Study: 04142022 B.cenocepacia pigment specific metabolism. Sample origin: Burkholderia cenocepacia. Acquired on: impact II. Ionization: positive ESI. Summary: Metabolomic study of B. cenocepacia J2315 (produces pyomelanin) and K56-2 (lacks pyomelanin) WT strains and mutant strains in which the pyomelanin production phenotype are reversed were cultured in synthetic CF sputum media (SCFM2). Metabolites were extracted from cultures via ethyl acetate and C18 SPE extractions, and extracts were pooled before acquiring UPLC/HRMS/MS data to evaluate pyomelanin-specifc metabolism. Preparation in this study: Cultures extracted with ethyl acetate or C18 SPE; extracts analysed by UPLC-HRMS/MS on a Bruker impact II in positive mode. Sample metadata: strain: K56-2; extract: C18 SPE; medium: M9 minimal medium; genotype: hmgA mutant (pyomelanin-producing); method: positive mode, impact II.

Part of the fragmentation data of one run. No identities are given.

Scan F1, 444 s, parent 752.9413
752.9412|18% / 361.1944|19% / 360.1913|100% / 264.1421|4% / 263.1388|22%
72.0803|4% / 70.0648|7%

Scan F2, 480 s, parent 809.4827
809.4844|40% / 807.4378|8% / 806.9381|7% / 806.4395|7% / 572.3451|5%
475.2810|5% / 474.2798|29% / 473.2764|100% / 376.2225|14% / 360.1916|5%
342.1811|6% / 308.1961|3% / 279.1707|5% / 245.1271|5% / 215.1274|4%
199.1327|5% / 120.0806|5% / 72.0807|4% / 70.0650|7%

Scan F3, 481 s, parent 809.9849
809.9855|38% / 807.4379|5% / 806.9510|3% / 572.3448|4% / 475.2823|6%
474.2794|30% / 473.2760|100% / 376.2240|12% / 360.1927|4% / 342.1829|6%
279.1714|4% / 245.1285|6% / 217.1330|4% / 199.1322|3% / 195.1133|3%
120.0811|4% / 72.0809|4% / 70.0654|5%

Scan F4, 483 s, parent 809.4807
809.4846|42% / 807.4457|3% / 806.9543|4% / 751.4343|3% / 572.3433|5%
475.2833|5% / 474.2794|30% / 473.2765|100% / 376.2226|12% / 360.1920|4%
342.1811|7% / 279.1694|3% / 245.1290|5% / 211.1436|3% / 199.1327|4%
120.0803|4% / 72.0801|4% / 70.0651|6%

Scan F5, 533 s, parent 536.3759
295.1825|13% / 294.1790|100% / 266.1920|7% / 265.1884|62% / 264.1814|12%
221.1256|31% / 209.1020|14% / 177.1125|14% / 134.0578|12% / 120.0421|4%
110.0571|4% / 106.0263|37%

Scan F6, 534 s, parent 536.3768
295.1822|12% / 294.1786|100% / 266.1921|9% / 265.1885|63% / 264.1806|11%
221.1258|27% / 209.1022|13% / 177.1121|14% / 134.0579|7% / 120.0429|3%
110.0580|4% / 107.0319|4% / 106.0261|37%

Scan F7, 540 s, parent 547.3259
547.3257|8% / 325.1370|6% / 323.1385|28% / 307.1267|12% / 306.1305|9%
305.1279|49% / 287.1171|11% / 242.1988|6% / 238.0694|6% / 236.0705|23%
224.0705|11% / 220.0579|6% / 218.0595|30% / 208.0574|6% / 206.0596|29%
188.0493|7% / 161.9918|19% / 161.0128|5% / 159.9928|69% / 151.9949|26%
149.9970|100% / 127.1113|13%

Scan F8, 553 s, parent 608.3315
578.3336|45% / 550.3330|31% / 549.3380|23% / 548.3346|96% / 461.2676|34%
323.1395|39% / 307.1277|23% / 306.1349|31% / 305.1284|68% / 292.1332|76%
287.1173|22% / 276.1211|29% / 274.1224|100% / 263.0815|32% / 236.0696|31%
224.0704|24% / 222.0427|30% / 220.0756|30% / 218.0596|42% / 206.0596|59%
159.9929|37% / 149.9974|71%

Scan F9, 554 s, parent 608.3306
578.3333|38% / 550.3348|29% / 548.3347|87% / 461.2672|33% / 323.1391|35%
307.1270|24% / 306.1345|29% / 305.1281|71% / 292.1331|69% / 287.1170|21%
276.1208|30% / 274.1219|100% / 263.0813|35% / 236.0706|30% / 235.0503|23%
224.0701|22% / 222.0418|34% / 220.0751|31% / 218.0595|46% / 206.0592|63%
159.9928|37% / 149.9971|66%

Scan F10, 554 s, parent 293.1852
291.1449|8% / 266.1957|49% / 249.1861|17% / 240.1780|11% / 231.1753|7%
223.1413|88% / 212.1992|8% / 211.1177|59% / 194.1159|8% / 182.0871|6%
179.1282|100% / 150.0898|7% / 149.0237|19% / 122.0576|16% / 110.0570|6%
108.0417|25% / 95.0341|23% / 86.0965|5%

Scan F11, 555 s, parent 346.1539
287.1173|8% / 278.1168|11% / 275.1158|7% / 260.1069|14% / 259.0865|4%
236.0700|16% / 224.0706|10% / 218.0591|19% / 208.0578|6% / 206.0596|27%
173.0127|22% / 161.9935|12% / 159.9927|48% / 151.9950|25% / 149.9972|100%
131.9609|6% / 127.1116|4% / 121.9661|11% / 93.9537|4% / 91.9550|11%
89.9393|8% / 62.9302|5%

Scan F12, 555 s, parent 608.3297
578.3324|40% / 550.3340|28% / 549.3380|26% / 548.3348|98% / 461.2658|36%
323.1392|36% / 306.1346|30% / 305.1281|72% / 292.1331|67% / 287.1180|23%
276.1210|26% / 275.1230|24% / 274.1224|100% / 263.0818|35% / 236.0702|30%
224.0707|29% / 222.0426|35% / 220.0748|31% / 218.0594|49% / 206.0597|53%
159.9928|34% / 149.9970|69%

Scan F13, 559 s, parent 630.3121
630.3122|100% / 600.3131|7% / 358.1161|12% / 345.1225|14% / 330.1161|9%
329.1093|12% / 328.1169|29% / 327.1097|19% / 258.0519|21% / 246.0532|16%
244.0559|7% / 244.0230|10% / 242.0573|21% / 230.0398|9% / 228.0415|24%
178.1201|34% / 173.9785|9% / 171.9791|26% / 170.9711|11% / 131.9305|13%
129.9322|39% / 102.9213|14%

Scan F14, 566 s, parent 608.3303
578.3343|40% / 550.3348|29% / 549.3398|22% / 548.3364|91% / 461.2674|36%
323.1396|34% / 307.1279|22% / 306.1351|31% / 305.1291|73% / 292.1335|62%
276.1221|26% / 274.1229|100% / 263.0818|30% / 236.0706|26% / 235.0505|22%
224.0713|24% / 222.0430|29% / 220.0757|30% / 218.0601|47% / 206.0601|57%
159.9931|39% / 149.9975|58%

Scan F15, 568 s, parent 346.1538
287.1179|10% / 278.1187|10% / 275.1187|9% / 260.1082|11% / 259.0868|6%
236.0707|13% / 224.0709|12% / 218.0599|15% / 208.0588|8% / 206.0601|30%
188.0503|7% / 175.0109|5% / 173.0133|23% / 161.9929|17% / 159.9935|47%
151.9961|23% / 149.9977|100% / 131.9621|6% / 121.9661|10% / 103.9561|5%
91.9559|10% / 62.9293|5%

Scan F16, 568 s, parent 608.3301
578.3345|44% / 550.3348|30% / 549.3395|23% / 548.3358|100% / 461.2672|38%
323.1389|32% / 307.1277|23% / 306.1354|29% / 305.1287|73% / 292.1336|60%
287.1183|24% / 276.1213|29% / 274.1226|100% / 263.0819|31% / 236.0704|28%
224.0712|23% / 222.0425|32% / 220.0752|33% / 218.0599|41% / 206.0602|58%
159.9934|41% / 149.9975|58%

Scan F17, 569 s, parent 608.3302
578.3337|39% / 550.3351|30% / 549.3386|22% / 548.3357|94% / 461.2673|37%
323.1393|34% / 307.1277|24% / 306.1353|27% / 305.1288|70% / 292.1337|63%
276.1210|31% / 274.1228|100% / 263.0816|31% / 236.0706|26% / 235.0501|22%
224.0706|21% / 222.0424|31% / 220.0758|29% / 218.0602|42% / 206.0602|55%
159.9931|38% / 149.9973|58%

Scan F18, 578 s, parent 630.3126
630.3135|100% / 358.1168|12% / 346.1276|7% / 345.1219|13% / 330.1173|10%
329.1141|9% / 328.1178|29% / 327.1105|18% / 258.0520|17% / 246.0533|11%
244.0241|12% / 242.0578|18% / 230.0401|7% / 228.0416|23% / 183.9785|7%
178.1202|27% / 173.9780|7% / 171.9794|26% / 170.9717|7% / 131.9305|13%
129.9323|49% / 102.9214|14%

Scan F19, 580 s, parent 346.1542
287.1174|10% / 278.1170|11% / 275.1170|8% / 260.1072|14% / 259.0868|5%
236.0705|16% / 224.0703|13% / 218.0594|17% / 208.0582|7% / 206.0600|31%
188.0484|6% / 175.0111|5% / 173.0131|23% / 161.9919|16% / 159.9928|51%
151.9954|22% / 149.9972|100% / 131.9617|7% / 121.9659|9% / 103.9557|6%
91.9556|11% / 89.9400|6%

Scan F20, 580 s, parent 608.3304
578.3329|45% / 550.3336|34% / 549.3375|25% / 548.3345|99% / 461.2663|39%
323.1389|33% / 307.1269|23% / 306.1343|30% / 305.1279|77% / 292.1326|61%
276.1208|29% / 275.1230|24% / 274.1220|100% / 263.0811|32% / 236.0694|26%
224.0703|22% / 222.0418|31% / 220.0748|32% / 218.0595|43% / 206.0597|58%
159.9924|40% / 149.9970|57%

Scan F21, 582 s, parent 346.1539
287.1175|10% / 278.1171|11% / 275.1187|8% / 260.1066|12% / 259.0859|8%
236.0702|17% / 224.0705|13% / 220.0579|5% / 218.0596|19% / 208.0584|8%
206.0597|35% / 188.0487|7% / 175.0112|6% / 173.0130|23% / 161.9921|17%
159.9927|49% / 151.9953|20% / 150.9995|5% / 149.9971|100% / 131.9608|6%
121.9659|10% / 91.9553|11%

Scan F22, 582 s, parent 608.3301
578.3327|43% / 550.3334|33% / 549.3380|25% / 548.3345|100% / 505.2794|22%
461.2664|40% / 323.1386|31% / 307.1267|25% / 306.1344|31% / 305.1278|80%
292.1326|61% / 287.1173|21% / 276.1202|32% / 274.1220|100% / 263.0811|32%
236.0699|26% / 222.0418|30% / 220.0745|34% / 218.0596|45% / 206.0594|56%
159.9927|40% / 149.9971|58%

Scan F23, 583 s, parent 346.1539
287.1169|11% / 278.1168|10% / 275.1176|8% / 260.1060|14% / 259.0860|6%
236.0698|18% / 224.0702|12% / 218.0594|18% / 208.0585|7% / 206.0595|31%
188.0490|6% / 175.0110|5% / 173.0129|22% / 161.9925|17% / 159.9925|52%
151.9954|22% / 149.9968|100% / 131.9614|7% / 121.9656|10% / 103.9556|6%
91.9552|10% / 89.9397|5%

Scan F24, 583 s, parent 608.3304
578.3321|39% / 550.3329|33% / 549.3372|24% / 548.3345|97% / 461.2658|39%
323.1382|33% / 307.1266|24% / 306.1343|30% / 305.1274|74% / 292.1325|58%
287.1172|22% / 276.1199|29% / 275.1228|22% / 274.1217|100% / 263.0806|32%
236.0696|25% / 222.0418|32% / 220.0746|32% / 218.0595|44% / 206.0594|58%
159.9923|38% / 149.9970|52%

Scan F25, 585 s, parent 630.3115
630.3118|100% / 358.1160|14% / 346.1265|7% / 345.1205|13% / 330.1160|8%
329.1147|10% / 328.1177|31% / 327.1093|21% / 258.0518|19% / 246.0520|13%
244.0559|7% / 244.0239|14% / 242.0567|21% / 230.0394|8% / 228.0417|24%
178.1199|28% / 173.9775|7% / 171.9789|28% / 170.9714|11% / 131.9302|12%
129.9320|51% / 102.9207|13%

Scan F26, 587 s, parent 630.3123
630.3120|100% / 600.3140|8% / 358.1151|13% / 346.1267|8% / 345.1198|15%
330.1169|9% / 329.1110|9% / 328.1170|35% / 327.1104|21% / 258.0516|18%
246.0520|14% / 244.0249|14% / 242.0570|22% / 228.0411|23% / 183.9794|7%
178.1195|28% / 173.9770|9% / 171.9787|30% / 170.9713|10% / 131.9305|14%
129.9319|44% / 102.9210|14%

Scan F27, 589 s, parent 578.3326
548.3339|32% / 505.2802|39% / 461.2662|49% / 392.1969|24% / 323.1382|39%
307.1288|28% / 306.1340|54% / 305.1271|79% / 292.1327|68% / 276.1187|28%
274.1218|100% / 263.0812|26% / 236.0702|43% / 235.0495|23% / 224.0701|39%
222.0422|25% / 220.0743|30% / 218.0592|49% / 206.0594|79% / 161.9941|29%
159.9928|52% / 149.9972|100%

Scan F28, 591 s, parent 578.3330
548.3360|33% / 505.2820|35% / 461.2670|44% / 392.1967|23% / 323.1386|37%
307.1301|27% / 306.1349|66% / 305.1282|57% / 292.1331|73% / 287.1175|22%
276.1208|28% / 274.1216|83% / 263.0801|27% / 236.0705|39% / 224.0696|38%
220.0747|26% / 218.0595|52% / 206.0592|70% / 161.9954|29% / 159.9924|41%
151.9954|22% / 149.9968|100%

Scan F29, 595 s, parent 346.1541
287.1168|13% / 278.1175|11% / 275.1180|11% / 260.1064|12% / 259.0860|7%
236.0698|19% / 224.0701|14% / 220.0578|5% / 218.0591|21% / 208.0582|6%
206.0596|33% / 188.0493|6% / 175.0111|5% / 173.0131|25% / 161.9926|16%
159.9926|47% / 151.9953|19% / 149.9973|100% / 131.9614|5% / 121.9659|9%
91.9554|10% / 89.9398|4%

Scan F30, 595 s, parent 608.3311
578.3333|41% / 550.3340|32% / 549.3378|27% / 548.3348|96% / 505.2808|21%
461.2668|39% / 323.1389|30% / 307.1271|22% / 306.1344|31% / 305.1280|72%
292.1327|58% / 276.1205|27% / 275.1235|21% / 274.1222|100% / 263.0811|32%
236.0695|25% / 222.0418|29% / 220.0747|33% / 218.0594|43% / 206.0594|54%
159.9927|36% / 149.9972|47%

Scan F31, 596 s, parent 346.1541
287.1177|10% / 278.1175|11% / 275.1182|8% / 260.1068|15% / 259.0866|6%
236.0706|16% / 224.0703|15% / 218.0597|18% / 208.0582|8% / 206.0598|34%
188.0492|7% / 175.0122|5% / 173.0132|25% / 161.9920|18% / 159.9928|55%
151.9953|23% / 149.9970|100% / 131.9613|7% / 121.9662|8% / 103.9551|6%
91.9552|11% / 89.9401|6%

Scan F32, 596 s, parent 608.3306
578.3332|43% / 550.3342|33% / 549.3386|26% / 548.3349|100% / 505.2806|23%
461.2664|42% / 323.1383|30% / 307.1273|22% / 306.1344|30% / 305.1277|74%
292.1324|54% / 287.1173|20% / 276.1205|28% / 274.1220|100% / 263.0811|31%
236.0695|22% / 222.0418|29% / 220.0746|31% / 218.0593|43% / 206.0593|54%
159.9927|38% / 149.9969|48%

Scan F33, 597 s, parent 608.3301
578.3325|43% / 550.3340|35% / 549.3381|27% / 548.3347|100% / 505.2805|23%
461.2664|41% / 323.1388|31% / 307.1273|22% / 306.1343|29% / 305.1280|77%
292.1327|56% / 276.1202|28% / 275.1227|21% / 274.1222|100% / 263.0811|33%
236.0699|24% / 222.0420|30% / 220.0748|32% / 218.0596|43% / 206.0595|57%
159.9928|38% / 149.9970|50%

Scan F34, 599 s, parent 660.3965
388.1960|17% / 387.1931|100% / 332.1335|14% / 331.1304|100% / 275.0674|12%
244.2142|13% / 231.0781|12% / 175.0152|25% / 157.1453|5% / 101.0592|4%
83.0488|6%

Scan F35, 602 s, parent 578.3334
548.3346|38% / 505.2809|41% / 461.2663|44% / 392.1979|26% / 323.1397|40%
307.1296|24% / 306.1358|53% / 305.1282|69% / 292.1334|81% / 276.1210|27%
274.1229|96% / 263.0818|24% / 236.0708|40% / 235.0502|28% / 224.0705|35%
220.0746|29% / 218.0600|53% / 206.0602|81% / 161.9946|32% / 159.9932|51%
151.9956|24% / 149.9974|100%

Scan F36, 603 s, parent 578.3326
548.3355|29% / 505.2819|37% / 461.2666|43% / 392.1959|24% / 323.1394|35%
307.1291|23% / 306.1354|57% / 305.1282|71% / 292.1328|65% / 276.1215|26%
274.1223|93% / 236.0698|38% / 235.0495|27% / 224.0704|36% / 222.0424|24%
220.0751|28% / 218.0593|56% / 206.0599|80% / 161.9950|29% / 159.9930|51%
151.9953|23% / 149.9970|100%

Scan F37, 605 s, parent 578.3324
548.3345|32% / 505.2800|39% / 461.2661|44% / 392.1964|26% / 323.1397|37%
307.1275|26% / 306.1353|55% / 305.1279|73% / 292.1335|75% / 287.1175|27%
275.1231|25% / 274.1228|100% / 263.0811|29% / 236.0704|37% / 235.0508|27%
224.0705|33% / 220.0752|28% / 218.0599|48% / 206.0601|70% / 161.9948|28%
159.9932|55% / 149.9974|83%

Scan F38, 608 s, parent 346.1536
305.1283|5% / 287.1183|13% / 278.1179|13% / 275.1190|10% / 260.1066|13%
259.0869|6% / 238.0693|4% / 236.0708|20% / 224.0703|16% / 218.0600|19%
208.0586|9% / 206.0599|34% / 188.0497|7% / 175.0110|5% / 173.0132|30%
161.9928|17% / 159.9927|52% / 151.9952|22% / 149.9973|100% / 131.9619|6%
121.9660|9% / 91.9554|10%

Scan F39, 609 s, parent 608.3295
578.3332|41% / 550.3343|35% / 549.3392|25% / 548.3354|100% / 505.2808|20%
461.2668|39% / 323.1391|28% / 307.1273|23% / 306.1346|28% / 305.1284|71%
292.1330|50% / 287.1179|20% / 276.1212|28% / 274.1224|98% / 263.0815|31%
236.0702|21% / 222.0420|28% / 220.0749|29% / 218.0598|41% / 206.0599|52%
159.9928|36% / 149.9972|44%

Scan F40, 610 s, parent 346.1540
305.1284|6% / 287.1183|15% / 278.1178|12% / 275.1186|11% / 260.1072|14%
259.0865|7% / 236.0708|19% / 224.0708|16% / 220.0580|5% / 218.0600|21%
208.0584|8% / 206.0599|35% / 188.0495|6% / 175.0114|5% / 173.0134|29%
161.9930|18% / 159.9931|54% / 151.9954|21% / 149.9973|100% / 131.9612|6%
121.9659|8% / 91.9556|9%

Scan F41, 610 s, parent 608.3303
578.3337|42% / 550.3348|34% / 549.3392|25% / 548.3359|100% / 505.2814|21%
461.2668|40% / 323.1391|28% / 307.1274|22% / 306.1347|28% / 305.1283|73%
292.1331|50% / 287.1183|20% / 276.1208|30% / 275.1229|20% / 274.1225|100%
263.0814|31% / 222.0421|27% / 220.0749|30% / 218.0597|41% / 206.0598|50%
159.9929|36% / 149.9972|44%

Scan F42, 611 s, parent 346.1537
287.1187|12% / 278.1178|12% / 275.1193|11% / 260.1068|14% / 259.0880|6%
236.0708|19% / 224.0709|14% / 220.0589|5% / 218.0598|19% / 208.0579|9%
206.0601|35% / 188.0490|7% / 173.0134|26% / 161.9929|18% / 159.9931|61%
151.9958|23% / 149.9974|100% / 131.9615|7% / 121.9660|10% / 91.9556|13%
89.9402|6% / 62.9292|5%

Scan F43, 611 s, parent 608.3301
578.3337|42% / 550.3345|33% / 549.3392|26% / 548.3357|97% / 505.2811|21%
461.2672|38% / 323.1393|26% / 307.1278|24% / 306.1347|29% / 305.1284|75%
292.1330|53% / 276.1209|29% / 275.1232|21% / 274.1224|100% / 263.0816|31%
236.0700|21% / 222.0424|29% / 220.0753|31% / 218.0598|42% / 206.0599|52%
159.9928|37% / 149.9973|44%

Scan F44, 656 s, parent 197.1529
163.1225|65% / 123.0917|100%

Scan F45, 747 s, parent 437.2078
437.2070|100% / 353.1261|8% / 316.1420|8% / 307.1373|86% / 298.1310|25%
297.0639|38% / 279.1059|24% / 279.0541|25% / 261.0431|27% / 253.0746|12%
251.0760|15% / 241.0008|9% / 235.0641|15% / 222.9904|14% / 217.0534|10%
204.9805|15% / 204.0171|17% / 195.0130|27% / 186.0078|9% / 177.0023|11%
167.9967|8% / 149.0238|14%

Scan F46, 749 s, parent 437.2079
437.2078|100% / 307.1382|79% / 298.1327|30% / 297.0648|31% / 279.1064|21%
279.0543|29% / 271.0861|8% / 270.1018|11% / 265.0742|10% / 261.0433|29%
253.0748|12% / 251.0759|13% / 241.0026|10% / 235.0644|15% / 222.9914|16%
217.0535|9% / 204.9805|18% / 204.0183|16% / 195.0134|24% / 186.0070|13%
177.0020|8% / 149.0230|14%

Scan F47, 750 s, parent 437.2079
437.2082|100% / 409.1833|8% / 353.1283|9% / 308.1418|8% / 307.1379|88%
298.1328|24% / 297.0655|33% / 279.1071|28% / 279.0540|27% / 261.0433|32%
253.0755|12% / 251.0760|13% / 241.0030|12% / 235.0653|13% / 222.9914|18%
217.0538|12% / 204.9804|17% / 204.0190|16% / 195.0131|25% / 186.0074|11%
177.0025|10% / 149.0233|9%

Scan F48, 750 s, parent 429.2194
429.2193|21% / 385.1144|11% / 337.1503|14% / 329.0527|20% / 311.0412|9%
300.1501|28% / 299.1494|100% / 293.0296|16% / 291.1439|12% / 290.1441|54%
272.1191|19% / 271.1182|70% / 262.1134|21% / 243.0878|37% / 215.0543|12%
196.0306|11% / 188.0230|15% / 187.0242|83% / 181.0353|15% / 178.0185|30%
169.0138|21% / 105.0336|13%

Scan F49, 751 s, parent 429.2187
429.2208|18% / 337.1496|16% / 329.0513|13% / 311.0401|13% / 300.1505|30%
299.1494|93% / 293.0300|14% / 291.1453|12% / 290.1444|50% / 272.1185|12%
271.1180|66% / 262.1127|29% / 243.0871|36% / 234.0813|14% / 215.0551|18%
188.0247|18% / 187.0244|100% / 181.0347|10% / 178.0184|29% / 169.0135|18%
160.0081|13% / 105.0335|16%

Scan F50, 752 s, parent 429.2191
429.2192|14% / 385.1120|12% / 337.1502|13% / 329.0522|17% / 300.1499|25%
299.1487|79% / 293.0291|21% / 290.1437|46% / 272.1177|13% / 271.1176|54%
262.1122|19% / 243.0863|26% / 234.0802|13% / 215.0557|12% / 188.0230|16%
187.0239|100% / 181.0351|15% / 178.0182|37% / 169.0130|22% / 163.0233|12%
160.0076|12% / 105.0336|16%

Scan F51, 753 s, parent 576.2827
437.7096|10% / 437.2079|21% / 307.1382|4% / 302.1444|16% / 301.1407|100%
279.1587|10% / 279.1065|3% / 251.0752|5% / 223.0440|3% / 205.0856|5%
149.0232|13%

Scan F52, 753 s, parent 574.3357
438.2110|4% / 437.7083|20% / 437.2076|60% / 409.1888|4% / 353.1267|4%
307.1375|4% / 301.1404|21% / 297.0644|10% / 296.1941|4% / 280.1611|6%
279.1587|38% / 279.0544|11% / 261.0430|9% / 223.0438|4% / 205.0858|37%
204.9810|4% / 204.0183|4% / 195.0124|10% / 186.0065|6% / 177.0018|4%
150.0263|7% / 149.0230|100%

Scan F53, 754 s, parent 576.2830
437.7105|9% / 437.2083|16% / 302.1444|15% / 301.1406|100% / 279.1592|10%
251.0753|4% / 205.0860|4% / 149.0230|13%

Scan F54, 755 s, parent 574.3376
437.7087|15% / 437.2070|42% / 409.1901|4% / 353.1266|4% / 301.1407|26%
297.0648|8% / 296.1933|5% / 280.1613|6% / 279.1581|37% / 279.0533|6%
261.0435|5% / 205.0851|33% / 204.0190|4% / 195.0123|7% / 150.0255|6%
149.0229|100%

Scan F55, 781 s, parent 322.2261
322.2251|100% / 303.1851|19% / 285.2427|12% / 285.1725|18% / 267.1642|14%
217.1272|23% / 211.2052|16% / 149.0118|17% / 131.0008|41% / 112.9901|10%
112.0275|18%

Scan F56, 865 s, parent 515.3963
515.3955|25% / 387.2415|7% / 351.2619|9% / 350.7598|33% / 350.2579|90%
331.2146|6% / 313.2067|6% / 295.1935|6% / 231.1431|39% / 223.0490|35%
149.0119|5% / 131.0012|10% / 121.0334|24% / 112.0280|100% / 109.1007|5%

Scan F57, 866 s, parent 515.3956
515.3949|21% / 387.2413|5% / 351.2595|6% / 350.7587|35% / 350.2573|86%
331.2155|6% / 231.1426|30% / 223.0484|33% / 149.0110|4% / 131.0010|8%
121.0331|19% / 112.0279|100% / 95.0856|4%

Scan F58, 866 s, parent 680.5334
516.3979|6% / 515.8974|19% / 515.3956|29% / 354.2697|18% / 353.2659|100%
351.2613|4% / 350.7597|18% / 350.2579|46% / 231.1427|39% / 112.0279|8%

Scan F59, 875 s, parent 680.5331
516.3986|6% / 515.8971|17% / 515.3961|28% / 354.2697|20% / 353.2659|100%
351.2617|6% / 350.7595|24% / 350.2577|58% / 231.1429|12%

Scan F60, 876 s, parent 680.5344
516.3992|5% / 515.8973|18% / 515.3961|28% / 354.2697|20% / 353.2661|100%
351.2614|6% / 350.7597|25% / 350.2578|63% / 231.1431|12%

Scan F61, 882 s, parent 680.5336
516.3996|6% / 515.8980|16% / 515.3959|27% / 354.2697|18% / 353.2661|100%
351.2609|6% / 350.7596|25% / 350.2580|59% / 231.1427|11%

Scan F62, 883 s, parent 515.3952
515.3955|38% / 405.2529|5% / 388.2441|3% / 387.2418|13% / 359.2642|3%
351.7633|4% / 351.2619|7% / 350.7591|38% / 350.2578|100% / 331.2153|13%
313.2750|5% / 313.2057|13% / 295.1950|15% / 240.1481|6% / 231.1431|39%
223.0484|21% / 149.0120|5% / 131.0020|14% / 121.0334|6% / 112.0284|31%
95.0855|4% / 85.1015|7%

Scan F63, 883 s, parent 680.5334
516.3989|6% / 515.8979|18% / 515.3961|30% / 354.2699|19% / 353.2664|100%
351.2612|6% / 350.7599|25% / 350.2584|63% / 231.1434|11%
